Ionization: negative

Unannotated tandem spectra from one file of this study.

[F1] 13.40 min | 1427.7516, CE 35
strong (>30%): 1159.6475 1160.6501 1336.7505 1314.7375 1336.2496 1315.2389 1314.2366
medium (5-30%): 1337.2523 1353.2410 1353.7435 1352.7397 1085.6097 1352.2454 1161.6519

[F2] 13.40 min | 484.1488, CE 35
strong (>30%): 434.1559
medium (5-30%): 435.1594 412.8638 426.1897
weak (<5%): 465.8464

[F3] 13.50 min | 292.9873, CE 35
strong (>30%): 157.0117
medium (5-30%): 89.0245 224.9988 264.9311 247.8936 246.9206 224.9865
weak (<5%): 224.8824 248.8962 162.9481 203.9036 224.9382 112.9852 158.0148

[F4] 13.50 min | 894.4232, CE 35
strong (>30%): 641.2694
medium (5-30%): 642.2728 470.1694
weak (<5%): 487.1956 852.4009 471.1727

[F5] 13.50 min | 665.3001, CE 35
strong (>30%): 643.2853 643.7865
medium (5-30%): 644.2875 589.2907 634.7737
weak (<5%): 635.2742 267.1208 589.7925 656.7858 656.2935 491.2361 618.9093 634.2794 657.2880

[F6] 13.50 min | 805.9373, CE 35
strong (>30%): 796.9299 774.9170 775.4183 691.3878 797.4313 691.8894
medium (5-30%): 740.3882 775.9197 787.9248 788.4261 740.8890 692.3905 782.4263 783.9221

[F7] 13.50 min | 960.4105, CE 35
strong (>30%): 894.4226 895.4255
medium (5-30%): 902.4524 641.2689
weak (<5%): 903.4525 930.3920

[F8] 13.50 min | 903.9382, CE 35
strong (>30%): 873.4431
medium (5-30%): 874.4455 815.4038 885.4429 888.9299 815.9044 889.4317 886.4334
weak (<5%): 861.4325 879.9237 889.9330 816.4046 872.4401 830.4094

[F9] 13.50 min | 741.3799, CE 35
strong (>30%): 723.3672 298.1513 711.3671
medium (5-30%): 724.3693 712.3711 481.2405 451.2302 463.2306 241.1185 386.1674 610.2839 299.1542 299.1347 441.2346

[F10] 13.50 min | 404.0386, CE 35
strong (>30%): 324.0808
medium (5-30%): 325.0840
weak (<5%): 336.8547 372.0656 337.0126

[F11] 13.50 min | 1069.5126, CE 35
strong (>30%): 1051.9993 1051.4999 1038.9933 746.3833 1038.4918 1052.4973
medium (5-30%): 1029.9871 747.3864 1047.5092 1039.4912 1029.4866 1047.9962 716.3719 1030.4825

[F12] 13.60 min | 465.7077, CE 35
strong (>30%): 456.7013 457.2029
medium (5-30%): 441.6960 457.7039 447.6961 432.1729 442.1976
weak (<5%): 448.1972 450.7012 414.1622 397.0738 152.9950 442.6988 432.6912
